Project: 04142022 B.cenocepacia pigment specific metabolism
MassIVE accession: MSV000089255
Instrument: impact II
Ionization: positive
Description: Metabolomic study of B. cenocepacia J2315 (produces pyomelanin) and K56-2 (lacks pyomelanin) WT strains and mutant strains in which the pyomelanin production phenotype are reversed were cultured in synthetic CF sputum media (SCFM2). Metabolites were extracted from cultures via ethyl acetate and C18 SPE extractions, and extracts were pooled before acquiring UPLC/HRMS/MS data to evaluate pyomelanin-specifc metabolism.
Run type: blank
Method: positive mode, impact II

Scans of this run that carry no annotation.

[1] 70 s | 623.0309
125.9915:11 289.9442:18 331.9539:28 351.9599:26 393.9700:38 413.9783:28 415.9706:21 455.9874:34 475.9932:35 477.9907:37 540.0064:74 558.0179:35 623.0309:100

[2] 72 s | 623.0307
125.9908:12 289.9417:17 291.9389:13 331.9537:24 351.9577:15 393.9704:41 413.9749:25 415.9733:23 455.9851:23 475.9943:29 477.9885:38 540.0050:79 541.0096:16 558.0172:36 623.0303:100

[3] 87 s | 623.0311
125.9912:10 289.9420:17 331.9543:27 351.9601:20 353.9564:11 393.9711:34 413.9785:18 415.9700:16 455.9878:27 475.9943:27 477.9894:45 540.0049:71 558.0154:29 623.0316:100

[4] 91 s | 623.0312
269.9357:14 289.9422:12 290.9254:11 331.9545:17 351.9588:18 393.9702:32 413.9748:17 415.9725:17 455.9868:26 475.9911:27 477.9885:34 540.0063:75 558.0179:29 623.0317:100

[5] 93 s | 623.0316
125.9914:17 269.9377:13 289.9425:16 331.9538:23 351.9595:14 393.9710:44 413.9773:24 415.9726:25 455.9883:21 475.9955:31 477.9886:38 540.0071:83 558.0164:30 623.0322:100

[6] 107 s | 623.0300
125.9903:9 289.9424:16 331.9546:26 351.9602:19 393.9720:36 413.9766:27 415.9725:18 455.9862:22 475.9941:28 477.9902:42 540.0056:75 558.0164:27 623.0308:100

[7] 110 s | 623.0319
125.9914:12 269.9356:10 287.9476:11 289.9434:18 291.9375:13 311.9481:10 331.9541:20 351.9617:18 393.9704:36 413.9740:26 415.9720:16 455.9882:27 475.9947:26 477.9886:39 540.0062:76 558.0173:32 623.0308:100

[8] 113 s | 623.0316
125.9916:9 269.9383:13 289.9425:12 331.9541:21 333.9503:9 351.9613:13 393.9715:28 413.9755:24 415.9739:21 455.9871:26 475.9943:25 477.9895:40 540.0069:73 558.0162:23 623.0312:100

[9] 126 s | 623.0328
125.9909:10 269.9365:12 289.9422:14 290.9275:11 331.9539:25 351.9628:14 393.9705:39 413.9774:25 415.9732:21 455.9879:26 475.9940:25 477.9881:43 540.0074:63 558.0173:27 623.0316:100

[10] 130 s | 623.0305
125.9903:11 269.9388:14 289.9422:17 331.9542:19 351.9603:13 393.9723:34 413.9759:17 415.9746:19 455.9879:23 475.9929:27 477.9884:38 540.0061:66 558.0160:25 623.0324:100

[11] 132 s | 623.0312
289.9422:13 331.9538:15 351.9618:14 353.9546:9 373.9617:11 393.9702:31 413.9753:16 415.9723:16 455.9879:21 475.9927:25 477.9898:42 540.0060:71 541.0109:11 558.0179:24 623.0320:100

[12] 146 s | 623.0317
125.9909:12 289.9424:14 291.9384:11 331.9525:23 351.9604:18 393.9700:32 413.9757:17 415.9719:17 455.9850:23 475.9956:26 477.9899:30 540.0067:75 558.0168:28 623.0313:100

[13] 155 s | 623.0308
269.9369:14 331.9537:27 351.9614:19 393.9725:39 413.9783:25 415.9741:19 475.9921:31 477.9875:40 540.0060:86 558.0169:25 623.0313:100

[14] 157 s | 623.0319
289.9422:16 331.9544:27 351.9586:23 393.9694:38 413.9790:29 415.9714:17 455.9902:24 475.9936:23 477.9886:41 540.0060:80 558.0178:28 623.0347:100

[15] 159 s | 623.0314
269.9359:16 289.9424:15 331.9536:19 393.9725:34 413.9783:20 415.9742:18 455.9885:28 475.9933:26 477.9881:41 540.0052:79 558.0167:23 623.0313:100

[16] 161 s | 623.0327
289.9417:16 331.9539:25 393.9712:35 413.9772:22 415.9718:23 455.9879:24 475.9946:25 477.9894:32 540.0052:71 558.0150:25 623.0320:100

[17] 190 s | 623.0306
291.1453:21 331.9547:22 351.9596:17 393.9702:40 413.9769:19 415.9733:20 455.9874:24 475.9955:35 477.9893:42 540.0057:68 558.0191:25 623.0313:100

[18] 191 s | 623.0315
289.9431:17 290.9251:17 291.1456:20 331.9541:23 393.9706:36 413.9775:24 415.9773:21 455.9846:20 475.9943:24 477.9894:37 540.0051:75 558.0168:27 623.0319:100

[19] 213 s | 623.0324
125.9920:13 290.9278:11 291.1445:18 331.9526:22 393.9706:33 413.9802:20 455.9855:21 475.9949:28 477.9889:38 540.0045:74 558.0176:29 623.0300:100

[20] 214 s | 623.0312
125.9905:12 269.9364:12 289.9427:16 290.9256:14 291.1457:15 331.9554:17 351.9595:18 393.9701:29 413.9770:19 415.9753:19 455.9854:25 475.9949:24 477.9907:35 540.0066:63 558.0153:27 623.0320:100

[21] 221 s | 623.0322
125.9916:11 269.9360:10 331.9531:28 351.9604:13 393.9725:34 413.9759:25 415.9727:17 455.9875:21 475.9947:32 477.9886:37 540.0060:77 558.0188:27 623.0295:100

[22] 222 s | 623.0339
125.9914:10 289.9424:16 331.9517:20 393.9721:37 413.9769:20 415.9714:18 455.9869:18 475.9973:23 477.9878:34 540.0056:66 558.0154:24 623.0320:100

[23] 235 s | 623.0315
289.9431:15 290.9257:13 331.9558:16 351.9612:17 393.9696:38 413.9772:26 415.9724:24 455.9866:29 475.9926:33 477.9886:44 540.0046:71 558.0171:36 623.0316:100

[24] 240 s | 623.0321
125.9913:9 289.9428:18 331.9539:16 351.9594:17 393.9689:31 413.9762:19 415.9729:20 455.9897:19 475.9947:32 477.9878:26 540.0057:69 558.0162:26 623.0325:100

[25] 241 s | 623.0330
125.9910:11 269.9369:15 289.9448:20 331.9523:27 351.9602:13 353.9554:13 373.9663:15 393.9702:29 413.9762:24 415.9759:12 455.9887:21 475.9935:27 477.9897:34 540.0067:71 558.0155:25 623.0329:100

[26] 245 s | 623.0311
125.9904:13 289.9411:15 331.9545:18 351.9604:14 393.9714:34 413.9752:20 415.9729:17 455.9861:23 475.9948:31 477.9904:34 540.0049:62 558.0182:21 623.0314:100

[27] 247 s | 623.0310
125.9914:11 269.9389:18 289.9432:22 290.9303:12 291.9366:17 331.9540:39 351.9611:20 393.9696:39 413.9761:31 415.9725:19 455.9871:31 475.9935:42 477.9892:49 540.0082:79 558.0171:36 623.0312:100

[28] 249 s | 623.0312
125.9909:12 269.9373:12 289.9443:16 331.9547:23 351.9593:21 393.9706:46 413.9767:21 415.9749:22 455.9861:31 475.9955:21 477.9896:46 540.0058:79 558.0142:22 623.0305:100

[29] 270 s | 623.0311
289.9423:15 331.9522:27 393.9706:33 413.9766:27 415.9736:19 455.9862:29 475.9901:23 477.9907:40 540.0059:74 558.0189:25 623.0314:100

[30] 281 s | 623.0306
289.9428:20 331.9548:24 351.9609:17 393.9720:41 413.9782:19 415.9722:21 455.9892:28 475.9952:28 477.9903:37 540.0074:80 541.0072:12 558.0141:23 623.0299:100

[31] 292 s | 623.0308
287.9472:10 289.9411:12 331.9546:27 351.9595:18 393.9718:28 413.9782:23 415.9717:21 455.9875:20 475.9945:24 477.9905:31 540.0067:66 558.0172:27 623.0323:100

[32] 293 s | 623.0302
125.9921:14 269.9370:11 287.9472:13 289.9428:18 290.9257:11 331.9558:26 393.9713:36 395.9646:12 413.9767:19 415.9698:22 455.9865:29 475.9940:28 477.9882:38 540.0074:71 558.0176:32 623.0311:100

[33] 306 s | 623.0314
125.9914:8 269.9394:14 274.9326:10 289.9440:14 331.9545:18 351.9604:12 393.9698:32 413.9746:18 415.9719:15 455.9883:26 475.9952:21 477.9891:35 540.0051:67 558.0175:29 623.0298:100

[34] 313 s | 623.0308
125.9918:12 289.9425:16 331.9525:23 351.9592:19 393.9696:33 413.9775:23 415.9723:17 455.9879:20 475.9961:24 477.9885:32 540.0061:77 558.0182:26 623.0321:100

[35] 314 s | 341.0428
81.0448:4 123.0656:27 187.0976:6 215.0925:13 216.0997:12 231.0877:12 295.0191:5 297.0148:6 323.0140:26 324.0189:11 325.0113:56 326.0154:10 339.0456:49 341.0428:100

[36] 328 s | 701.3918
86.0975:3 110.0707:4 701.3939:100

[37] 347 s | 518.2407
112.1106:5 251.1259:7 273.0648:18 288.0891:100 289.0908:16 290.0845:5

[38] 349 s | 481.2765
251.1254:100 252.1286:17 253.1407:42 254.1416:3

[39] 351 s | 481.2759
251.1253:100 252.1292:16 253.1407:50 254.1449:4

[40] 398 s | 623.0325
269.9348:13 291.9380:13 331.9534:27 393.9704:33 413.9763:22 415.9701:16 455.9859:22 475.9964:28 477.9891:38 540.0056:67 558.0181:24 623.0311:100

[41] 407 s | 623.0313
331.9541:21 351.9604:20 393.9722:32 413.9758:21 455.9868:26 475.9927:31 477.9875:42 540.0071:68 558.0176:31 623.0319:100

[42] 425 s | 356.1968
101.0230:4 197.1071:6 239.1548:100 240.1568:15 338.1861:3 356.1958:45

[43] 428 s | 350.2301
101.0591:4 350.2296:100

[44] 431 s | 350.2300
101.0599:5 348.2144:4 350.2303:100

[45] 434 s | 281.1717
279.1562:23 281.1717:100

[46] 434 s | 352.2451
166.0830:5 350.2316:29 352.2454:100

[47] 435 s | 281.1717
279.1563:22 281.1721:100

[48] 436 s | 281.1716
279.1564:26 281.1721:100

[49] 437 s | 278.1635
79.0535:52 81.0690:84 91.0534:44 93.0691:81 95.0857:100 107.0853:71 121.1007:42 148.0637:52 149.0226:61 158.0777:94 181.1595:48 241.1790:59

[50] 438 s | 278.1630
81.0700:81 93.0692:52 95.0848:100 121.1006:65 149.0235:83 149.0719:46

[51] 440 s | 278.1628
81.0690:53 83.0847:34 93.0702:65 95.0851:100 107.0846:56 109.1000:42 121.1007:38 149.0231:51 149.0719:44 158.0777:69 163.1475:40

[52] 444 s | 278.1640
81.0694:80 95.0855:91 105.0698:46 107.0847:49 109.1008:60 135.1158:50 149.0232:100 235.1675:88

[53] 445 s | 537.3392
279.1564:100 280.1602:19 281.1720:24 282.1772:2

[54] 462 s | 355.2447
93.0698:4 95.0851:9 353.2299:44 355.2450:100

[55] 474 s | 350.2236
81.0696:32 277.2149:30 350.2288:100

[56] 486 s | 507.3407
150.0881:5 194.0796:8 507.3382:100

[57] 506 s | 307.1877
84.0807:2 126.0927:3 305.1724:21 307.1878:100

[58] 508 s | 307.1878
84.0799:3 250.2163:5 305.1742:26 307.1880:100

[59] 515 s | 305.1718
305.1719:100

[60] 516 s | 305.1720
305.1714:100

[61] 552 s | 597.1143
76.0751:100 168.0113:43 186.0220:18 219.0591:16 308.0160:44 326.0266:39 348.0482:28 358.0111:11 366.0585:25 550.5759:14 559.5820:34 560.0839:19 560.5820:15 568.0936:12 588.1099:32 588.6105:17 589.1085:15 597.1139:53

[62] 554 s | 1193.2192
1028.0864:1 1086.1309:6 1087.1351:3 1088.1259:2 1103.1566:2 1118.1527:4 1119.1548:3 1143.1836:4 1144.1924:3 1145.1851:2 1161.1959:12 1162.2017:7 1163.1949:6 1164.1908:2 1175.2111:4 1176.2130:3 1177.2147:2 1193.2219:100

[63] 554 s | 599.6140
76.0751:100 168.0109:46 186.0218:19 219.0587:13 308.0158:33 326.0267:29 348.0476:21 366.0577:20 551.0766:16 551.5753:12 559.5837:18 560.0834:26 560.5803:26 561.0814:12 588.6111:18 589.1096:21 589.6107:13 597.6166:29

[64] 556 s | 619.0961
76.0747:16 305.1738:32 617.0885:42 619.0939:100

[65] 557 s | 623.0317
305.1722:7 331.9520:7 353.9526:5 393.9706:13 413.9753:7 455.9895:10 475.9939:10 477.9897:13 540.0080:23 621.4169:100 623.0302:32

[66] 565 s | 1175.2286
1067.1399:3 1084.1584:9 1085.1599:6 1086.1562:3 1116.1851:5 1117.1860:3 1124.1908:14 1125.1925:8 1126.1970:5 1142.2013:17 1143.2068:11 1144.1990:7 1145.2043:4 1146.2148:3 1156.2134:7 1157.2197:6 1158.2125:4 1175.2297:100

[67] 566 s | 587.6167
76.0752:100 167.0273:50 185.0375:18 219.0586:26 290.0054:9 307.0317:16 347.0647:21 541.0801:18 541.5787:9 550.0851:30 550.5865:16 551.0849:13 558.5956:9 569.6072:12 578.6127:28 579.1143:15 579.6099:11 587.6182:40

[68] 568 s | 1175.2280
1067.1350:4 1084.1550:9 1085.1605:5 1086.1615:3 1116.1877:5 1117.1881:3 1124.1908:15 1125.1938:8 1126.1873:5 1142.2024:20 1143.2025:12 1144.1998:9 1145.2032:4 1146.2191:3 1156.2168:10 1157.2200:5 1158.2177:4 1175.2310:100

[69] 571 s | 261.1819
165.9769:6 166.9845:3 261.1823:100

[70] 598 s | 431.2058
74.0586:3 86.0965:4 105.0699:4 107.0855:3 119.0852:3 129.0543:4 132.1024:4 133.0645:100 134.0679:9 137.0454:19 147.0755:5 151.0758:4 279.1244:4 284.2195:3 297.1335:12 394.3343:3

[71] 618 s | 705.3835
291.1452:5 437.1945:5 705.3801:100

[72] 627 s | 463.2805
74.0587:14 351.2251:20 377.2398:16 395.2519:100 422.2617:11 438.2271:12 463.2805:64

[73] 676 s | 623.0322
331.9507:16 393.9698:26 415.9723:17 475.9923:29 477.9900:46 540.0056:66 558.0187:28 623.0307:100

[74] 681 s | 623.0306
289.9426:19 331.9520:21 393.9709:31 413.9780:24 455.9917:29 475.9944:37 477.9878:41 540.0074:74 558.0161:37 623.0315:100
